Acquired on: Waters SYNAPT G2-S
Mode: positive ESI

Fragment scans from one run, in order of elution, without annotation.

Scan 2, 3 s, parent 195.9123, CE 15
117.937 254
118.921 390
121.085 291
136.930 127
137.049 245
138.964 999
147.896 291
150.068 209
156.961 245
160.021 445
165.028 336
165.072 608
168.976 145
169.184 244
178.789 281
183.835 363
185.088 227
189.787 209

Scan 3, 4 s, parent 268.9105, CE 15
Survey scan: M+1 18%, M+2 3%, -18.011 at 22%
127.889 456
132.904 999
136.826 254
147.032 359
149.907 324
150.914 447
157.872 289
164.925 237
166.935 307
169.875 263
192.871 263
192.993 412
209.939 386
210.879 421
211.888 351
217.212 237
226.914 350
251.872 342

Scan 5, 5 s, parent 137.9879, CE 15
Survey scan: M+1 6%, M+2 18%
101.333 536
114.093 999
123.781 469
134.766 871

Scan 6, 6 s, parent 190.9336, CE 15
100.933 736
120.080 999
125.061 599
129.833 457
130.980 714
132.904 599
134.945 657
149.044 477
150.917 999

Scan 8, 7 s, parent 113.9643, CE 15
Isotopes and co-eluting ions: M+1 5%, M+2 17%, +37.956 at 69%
101.544 897
108.155 999

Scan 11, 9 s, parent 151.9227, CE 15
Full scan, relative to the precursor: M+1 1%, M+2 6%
113.964 999

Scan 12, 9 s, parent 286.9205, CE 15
144.100 55
151.041 44
154.963 45
160.918 71
171.917 100
192.862 56
194.860 62
203.847 55
209.874 999
210.876 180
210.884 56
211.875 244
212.868 120
227.885 491
244.913 51
245.893 78
250.899 173
250.907 60

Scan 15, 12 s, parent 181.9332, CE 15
109.721 501
118.075 999
120.046 967

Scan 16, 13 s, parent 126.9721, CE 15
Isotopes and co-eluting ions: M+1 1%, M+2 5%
113.965 999

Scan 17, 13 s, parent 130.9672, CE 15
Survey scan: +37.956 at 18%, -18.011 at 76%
130.057 999

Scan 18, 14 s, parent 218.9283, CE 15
118.922 999
130.910 441
131.917 360
133.915 524
136.934 277
141.935 246
143.072 246
151.921 392
156.888 295
164.950 344
176.928 344

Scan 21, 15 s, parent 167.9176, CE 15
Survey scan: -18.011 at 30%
125.587 575
128.035 999
153.052 605

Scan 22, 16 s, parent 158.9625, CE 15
103.052 999

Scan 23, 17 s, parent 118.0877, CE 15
105.026 999

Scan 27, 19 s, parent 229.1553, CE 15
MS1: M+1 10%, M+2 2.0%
112.900 271
129.941 288
132.903 999
133.905 279
142.087 615
150.909 422
150.915 709
150.920 673
151.920 279
160.847 538
167.800 298
173.893 403
173.933 327
182.906 317
190.965 298
202.078 365
211.215 269
229.153 893

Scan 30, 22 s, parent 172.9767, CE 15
109.195 334
112.958 999
142.080 356
152.029 334

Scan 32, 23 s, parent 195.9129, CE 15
105.953 312
118.920 458
118.974 312
121.953 458
132.904 520
134.948 312
136.929 350
138.965 999
140.952 916
146.899 389
147.103 500
150.916 479
162.936 479
167.081 437
169.045 874
171.192 479
187.069 312
187.973 333

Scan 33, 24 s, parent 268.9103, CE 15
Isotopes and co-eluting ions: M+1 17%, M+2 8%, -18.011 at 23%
132.052 373
132.908 337
139.867 549
142.987 387
144.887 362
148.925 762
151.919 375
152.922 323
155.858 475
167.920 999
168.930 300
180.099 524
192.870 375
192.917 412
199.963 350
210.881 456
213.890 400
243.793 437

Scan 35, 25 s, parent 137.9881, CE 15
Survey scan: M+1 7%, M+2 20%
100.113 999

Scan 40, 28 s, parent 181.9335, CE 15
113.072 634
118.922 390
132.902 390
152.064 999
170.069 463

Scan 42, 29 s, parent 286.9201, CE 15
132.902 53
144.102 88
157.896 56
171.858 46
172.864 84
187.031 102
209.874 999
210.874 223
210.887 96
211.866 66
212.870 63
220.874 58
227.885 198
228.893 159
242.103 54
252.907 46
256.082 56
276.073 77

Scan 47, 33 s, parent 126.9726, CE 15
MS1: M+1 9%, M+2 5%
109.073 341
110.009 999
111.015 634
112.924 487

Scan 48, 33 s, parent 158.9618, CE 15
100.076 868
118.984 559
130.066 999
132.965 599

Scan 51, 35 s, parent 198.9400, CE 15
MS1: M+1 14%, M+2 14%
108.962 838
109.966 999
116.990 242
120.955 345
122.962 235
130.932 411
140.916 178
140.921 652
140.974 213
141.030 287
141.975 176
142.953 529
143.970 176
144.926 257
158.926 176
168.104 198
182.958 213
183.069 206

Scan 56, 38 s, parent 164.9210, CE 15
100.878 451
105.064 661
109.036 419
111.012 451
114.108 419
119.897 419
121.110 659
123.931 854
132.067 419
134.163 481
143.099 451
149.159 500
150.164 500
153.157 999
160.099 612
161.171 596
161.884 466
164.922 493

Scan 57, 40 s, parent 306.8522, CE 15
108.043 107
112.896 137
120.003 329
134.021 195
134.908 123
144.986 280
156.076 185
164.930 150
174.016 212
174.051 185
180.904 999
186.912 949
188.038 192
190.006 130
202.881 212
225.122 226
229.888 116
261.085 246

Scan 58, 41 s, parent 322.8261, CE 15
124.936 999
133.023 359
135.003 584
140.069 808
164.930 505
165.066 483
176.029 303
180.811 674
182.076 618
182.900 393
201.038 539
202.885 348
205.072 517
206.946 370
228.021 314
238.991 348
247.100 415
261.884 415

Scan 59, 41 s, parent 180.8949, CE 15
110.060 843
142.085 999

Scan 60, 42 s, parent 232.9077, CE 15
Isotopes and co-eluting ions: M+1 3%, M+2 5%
120.004 242
131.971 194
133.036 184
136.037 204
152.012 285
160.100 999
161.100 194
174.011 153
176.011 143
191.076 500

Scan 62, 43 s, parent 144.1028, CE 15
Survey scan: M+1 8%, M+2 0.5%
102.056 19
144.103 999

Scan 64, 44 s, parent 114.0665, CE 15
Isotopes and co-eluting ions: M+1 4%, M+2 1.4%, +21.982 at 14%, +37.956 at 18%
114.068 999

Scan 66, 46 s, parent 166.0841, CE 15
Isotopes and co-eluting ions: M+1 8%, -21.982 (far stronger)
107.073 478
108.045 447
109.073 628
109.079 422
113.964 652
122.060 516
122.071 912
124.074 608
124.087 999
125.092 433
126.105 543
131.131 543
132.067 717
133.055 369
144.102 956
166.081 608

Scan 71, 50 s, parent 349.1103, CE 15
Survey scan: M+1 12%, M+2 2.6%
125.024 402
129.031 393
132.044 349
134.061 447
136.062 849
148.007 366
149.106 510
158.095 358
175.122 608
176.070 999
177.063 349
187.056 447
204.055 447
210.883 402
211.031 429
226.993 366
238.037 402
349.107 659

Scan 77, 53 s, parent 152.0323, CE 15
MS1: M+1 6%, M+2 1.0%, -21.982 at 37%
106.066 695
108.020 478
108.042 999
109.046 652
110.037 369
110.058 584
110.071 369
111.041 543
124.076 652
126.054 586
127.049 304
136.015 608
136.040 326
138.054 500

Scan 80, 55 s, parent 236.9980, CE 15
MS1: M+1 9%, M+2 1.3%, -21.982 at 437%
117.949 460
118.919 977
128.048 488
128.107 656
132.986 999
133.002 502
136.931 795
142.088 502
146.056 558
152.902 488
160.159 460
164.060 600
164.205 460
184.061 907
196.099 781
228.062 586
231.045 502
231.892 544

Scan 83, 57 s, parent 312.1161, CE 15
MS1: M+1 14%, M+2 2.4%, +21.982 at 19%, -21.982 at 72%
103.055 585
120.080 229
121.066 280
133.026 305
136.040 464
136.932 254
138.093 356
142.939 267
162.088 464
164.927 242
168.994 254
197.089 999
198.088 242
207.776 235
213.045 245
213.052 842
292.695 242
312.113 264

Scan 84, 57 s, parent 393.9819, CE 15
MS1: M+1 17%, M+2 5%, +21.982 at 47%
101.976 394
105.072 292
111.960 296
127.956 335
155.954 216
170.016 221
171.038 367
196.047 270
201.957 999
203.038 373
217.068 265
217.073 426
227.118 243
243.017 243
259.994 221
262.746 416
282.141 270
353.964 216

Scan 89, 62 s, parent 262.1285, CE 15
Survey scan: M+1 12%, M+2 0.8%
115.966 388
122.061 444
133.030 677
138.056 644
139.122 477
144.102 877
148.083 389
149.090 389
161.137 433
164.003 477
165.067 599
174.016 855
174.883 444
180.960 500
215.138 999
217.039 389
218.139 522
262.126 466

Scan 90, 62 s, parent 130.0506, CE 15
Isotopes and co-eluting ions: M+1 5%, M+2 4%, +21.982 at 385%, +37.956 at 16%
106.042 999

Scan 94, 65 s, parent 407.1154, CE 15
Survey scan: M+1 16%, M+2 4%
108.043 46
112.006 47
112.992 68
118.024 61
142.021 53
181.086 75
201.954 84
211.017 64
215.015 49
222.989 55
227.773 47
231.085 999
231.145 54
232.087 89
233.099 49
321.828 49
361.074 64
407.116 308

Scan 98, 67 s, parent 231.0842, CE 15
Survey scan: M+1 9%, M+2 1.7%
122.061 468
130.061 531
130.088 417
137.892 607
142.084 431
142.090 471
143.943 493
144.170 392
152.906 535
162.104 543
166.063 392
181.019 645
184.074 999
194.964 430
202.173 696
203.124 430
205.111 582
231.086 670

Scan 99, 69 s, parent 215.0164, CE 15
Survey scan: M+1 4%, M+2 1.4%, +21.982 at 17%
118.921 728
119.048 717
124.988 283
128.052 533
131.967 416
136.077 549
139.003 366
150.057 383
169.132 833
171.146 822
171.151 397
172.080 533
174.106 266
175.027 999
175.094 400
177.004 283
197.923 483
202.095 466

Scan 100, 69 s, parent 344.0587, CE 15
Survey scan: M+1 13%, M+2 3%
110.976 280
125.990 160
130.975 138
136.929 999
140.988 202
150.091 280
151.055 142
152.988 238
154.941 275
164.880 170
195.110 170
196.955 304
199.025 156
201.004 509
206.981 160
215.020 174
247.048 179
328.077 147

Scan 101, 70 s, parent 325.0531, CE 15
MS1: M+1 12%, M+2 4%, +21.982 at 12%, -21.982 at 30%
103.014 251
127.084 243
150.049 286
150.056 999
150.918 235
151.039 274
151.059 533
152.072 290
156.972 486
156.997 533
177.022 329
178.066 306
178.978 345
211.037 243
212.924 259
228.887 251
233.883 243
308.109 298

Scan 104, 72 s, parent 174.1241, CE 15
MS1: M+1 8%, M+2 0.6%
104.082 116
106.980 88
111.150 92
112.959 76
115.867 100
115.929 76
117.058 75
118.920 175
118.999 88
126.042 123
130.069 92
135.055 84
148.075 91
150.052 112
157.039 76
158.058 108
170.069 140
174.125 999

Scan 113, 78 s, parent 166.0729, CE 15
100.074 427
100.078 999
108.111 436
109.052 768
109.077 436
109.083 471
110.036 646
120.083 644
122.060 768
126.069 519
136.037 576
138.033 401
141.040 593
142.098 943
148.041 628
149.042 621
150.052 506
152.139 698

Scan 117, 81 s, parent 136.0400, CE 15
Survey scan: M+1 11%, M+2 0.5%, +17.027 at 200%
106.302 366
107.047 999
110.061 585

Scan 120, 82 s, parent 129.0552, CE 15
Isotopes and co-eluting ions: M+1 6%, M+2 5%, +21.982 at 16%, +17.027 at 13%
114.032 999
114.262 268
125.892 250
129.056 428

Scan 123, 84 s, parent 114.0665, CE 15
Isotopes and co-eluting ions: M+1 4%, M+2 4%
100.773 999
114.065 960

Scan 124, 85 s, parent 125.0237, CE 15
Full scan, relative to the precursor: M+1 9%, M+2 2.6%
114.032 999
115.991 227

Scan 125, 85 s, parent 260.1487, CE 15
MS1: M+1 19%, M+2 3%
111.993 30
114.066 999
115.070 67
132.048 68
135.962 41
137.008 37
144.101 83
146.027 33
148.040 100
168.941 39
170.120 33
175.038 53
188.972 34
193.045 31
204.981 52
241.031 46
244.133 37
260.146 71

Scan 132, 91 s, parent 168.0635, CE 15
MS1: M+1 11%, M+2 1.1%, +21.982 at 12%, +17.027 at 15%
100.074 671
109.006 453
109.904 297
121.082 546
124.016 359
124.053 297
126.949 234
141.041 545
144.081 624
149.042 999
152.070 297
162.099 359

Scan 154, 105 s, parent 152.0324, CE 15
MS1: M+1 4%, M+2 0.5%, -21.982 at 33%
101.041 184
106.067 230
107.036 230
107.052 315
109.029 171
113.043 138
113.964 125
122.061 177
123.010 184
123.058 217
128.063 999
129.071 453
135.031 519
136.038 322
137.085 342
138.090 217
139.052 197
139.992 171

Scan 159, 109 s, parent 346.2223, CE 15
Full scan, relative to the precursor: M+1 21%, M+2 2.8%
121.101 123
122.027 195
122.036 197
129.973 113
132.081 213
134.060 224
145.108 116
160.074 161
160.991 187
185.076 124
189.971 168
190.024 166
191.046 121
212.048 171
229.096 134
256.093 116
271.131 134
346.223 999

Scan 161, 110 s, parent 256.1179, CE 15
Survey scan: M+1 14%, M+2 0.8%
107.061 470
116.109 494
130.065 999
136.096 494
139.059 582
143.017 593
145.089 560
148.077 702
150.093 692
155.977 692
161.074 472
176.069 867
192.102 648
197.041 560
203.081 768
240.110 626
240.125 538
240.199 549

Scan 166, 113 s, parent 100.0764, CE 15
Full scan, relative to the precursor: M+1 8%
100.078 999

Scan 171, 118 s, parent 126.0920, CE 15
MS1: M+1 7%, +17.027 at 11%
125.106 285
126.046 87
126.093 999
126.134 93

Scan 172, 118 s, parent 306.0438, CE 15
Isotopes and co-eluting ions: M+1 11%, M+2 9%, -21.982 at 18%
134.061 681
147.983 241
150.072 331
160.991 262
174.093 252
184.006 425
198.092 328
211.088 649
219.012 342
242.086 260
246.043 488
246.974 303
262.101 242
262.108 284
264.029 371
264.036 241
264.121 472
306.042 999

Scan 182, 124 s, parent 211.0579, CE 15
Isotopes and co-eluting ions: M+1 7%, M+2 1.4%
101.061 333
110.084 288
121.094 320
128.148 672
132.085 327
137.061 301
148.112 468
154.068 429
154.087 352
159.202 301
167.073 678
168.083 432
169.796 314
181.064 762
183.173 416
187.099 301
199.899 474
211.060 999

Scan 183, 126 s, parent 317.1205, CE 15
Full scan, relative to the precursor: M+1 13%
116.049 70
142.030 41
144.045 88
145.101 32
146.059 27
158.061 69
160.100 34
167.070 33
179.049 33
188.070 27
189.993 32
196.076 35
200.049 33
203.050 41
205.967 28
220.078 30
272.089 33
317.120 999

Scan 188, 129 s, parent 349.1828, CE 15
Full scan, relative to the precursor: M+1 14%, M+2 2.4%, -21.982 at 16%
108.046 16
120.083 19
128.053 9
145.029 9
146.060 14
154.078 9
156.169 11
174.056 11
175.059 10
176.071 75
177.056 21
203.081 10
207.109 10
225.038 9
243.829 13
292.987 14
320.900 9
349.183 999

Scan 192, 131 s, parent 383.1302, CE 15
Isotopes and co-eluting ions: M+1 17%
130.065 50
147.031 69
147.042 37
149.096 46
172.036 48
175.028 163
176.031 40
190.050 999
191.051 121
192.105 53
199.021 45
207.105 69
208.067 59
209.042 45
209.111 45
233.137 35
258.137 48
307.076 37

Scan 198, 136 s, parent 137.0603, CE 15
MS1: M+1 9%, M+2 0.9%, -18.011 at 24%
105.070 379
109.065 303
135.007 340
135.081 258
137.062 999

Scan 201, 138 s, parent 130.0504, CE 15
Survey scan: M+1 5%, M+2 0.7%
105.073 264
124.963 119
130.052 999

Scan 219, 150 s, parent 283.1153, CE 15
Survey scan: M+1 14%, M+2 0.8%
107.051 69
110.063 65
117.058 77
124.006 142
125.002 94
135.083 60
137.067 121
139.059 64
156.014 87
166.033 101
182.051 77
193.051 72
194.049 99
198.951 60
199.251 64
200.069 67
206.840 84
283.114 999

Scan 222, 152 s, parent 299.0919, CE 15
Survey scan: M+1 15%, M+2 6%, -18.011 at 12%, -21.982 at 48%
107.063 679
119.017 604
131.048 938
143.049 728
144.046 715
147.010 617
171.987 604
173.985 900
179.086 553
186.087 728
199.150 728
208.827 629
216.022 679
242.058 604
253.111 728
254.044 999
256.979 728
299.092 777

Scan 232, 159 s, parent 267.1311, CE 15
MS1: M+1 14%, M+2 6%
103.058 556
117.069 272
118.068 283
130.065 999
141.069 251
143.072 369
143.085 256
151.048 379
158.058 741
166.065 369
167.072 390
168.080 481
169.952 379
180.100 417
192.081 369
228.110 315
241.131 283
267.128 604

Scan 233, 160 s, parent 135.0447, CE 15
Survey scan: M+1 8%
105.072 931
107.051 596
116.995 969
135.048 999

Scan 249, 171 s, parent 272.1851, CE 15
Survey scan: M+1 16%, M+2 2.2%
111.081 237
113.989 346
129.093 221
141.996 190
144.101 486
144.995 253
156.981 315
157.992 264
164.064 190
172.006 385
183.113 194
185.094 215
195.035 373
213.114 579
228.078 237
257.092 334
258.079 210
272.187 999

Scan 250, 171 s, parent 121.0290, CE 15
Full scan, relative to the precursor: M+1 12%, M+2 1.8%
105.034 454
121.028 999

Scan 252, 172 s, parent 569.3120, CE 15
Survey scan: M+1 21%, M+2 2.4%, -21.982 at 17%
112.089 300
132.079 358
179.034 583
209.095 308
219.132 333
237.042 466
267.031 416
272.099 366
299.124 475
305.118 408
320.147 358
323.110 308
337.676 566
351.998 999
377.092 358
395.198 433
408.086 366
549.209 325

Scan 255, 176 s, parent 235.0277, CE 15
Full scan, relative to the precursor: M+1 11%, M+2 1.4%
107.049 211
109.103 311
119.088 214
120.080 187
128.061 162
137.059 295
137.064 121
137.096 282
149.095 233
163.010 157
165.092 999
166.097 457
167.080 216
171.049 124
176.964 338
177.056 127
177.993 216
188.054 124

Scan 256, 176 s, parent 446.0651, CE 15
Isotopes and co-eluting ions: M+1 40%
118.040 33
133.104 36
153.024 37
163.007 36
165.092 284
209.144 32
215.069 59
232.134 37
235.132 80
271.059 999
271.098 46
272.064 244
272.125 37
273.060 42
273.076 41
302.186 33
381.737 57
431.160 33

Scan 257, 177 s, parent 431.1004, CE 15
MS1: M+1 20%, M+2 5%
116.060 618
129.973 731
136.050 789
149.094 513
190.085 776
192.024 552
205.978 710
230.043 605
235.095 683
240.097 552
255.153 622
286.791 513
314.031 552
322.095 552
351.685 552
357.132 894
398.146 723
420.085 999
